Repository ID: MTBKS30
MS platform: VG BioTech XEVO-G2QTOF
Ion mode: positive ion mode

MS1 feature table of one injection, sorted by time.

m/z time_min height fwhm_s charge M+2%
255.230 9.77 3.8e2 3 - -
188.960 9.77 2.5e2 2 - -
279.232 9.77 2.5e2 2 - -
143.960 9.77 1.4e2 2 - -
335.193 9.77 1.3e2 1 - -
182.962 9.78 1.4e2 1 - -
112.516 9.79 2.1e2 2 - -
186.982 9.79 4.4e2 7 - -
110.019 9.79 1.8e2 3 - -
91.503 9.80 2.5e2 8 - -
130.051 9.80 2.4e2 2 - -
281.247 9.80 2.4e2 4 - -
147.932 9.81 1.5e2 2 - -
171.151 9.81 1.4e2 3 - -
106.085 9.81 1.4e2 4 - -
149.929 9.82 1.8e2 2 - -
104.107 9.82 1.3e2 2 - -
85.077 9.82 1.3e2 4 - -
139.985 9.83 2.9e2 4 - -
223.990 9.83 2.2e2 8 - -
99.513 9.83 1.3e2 7 - -
91.007 9.83 1.3e2 2 - -
284.913 9.84 1.7e2 6 - -
163.040 9.84 1.6e2 6 - -
283.267 9.84 1.5e2 2 - -
113.017 9.85 3.6e2 6 - -
354.407 9.85 1.6e2 5 - -
297.151 9.85 1.6e2 2 - -
109.522 9.85 1.5e2 5 - -
131.536 9.85 1.3e2 4 - -
112.517 9.88 3.6e2 4 - -
297.240 9.89 1.6e2 4 - -
171.149 9.89 1.9e2 3 - -
281.242 9.90 1.3e2 3 - -
90.510 9.90 2.4e2 3 - -
131.532 9.91 2.1e2 2 - -
178.990 9.91 1.6e2 5 - -
255.231 9.92 4.1e2 1 - -
188.957 9.92 2.6e2 2 - -
158.960 9.92 2.0e2 9 - -
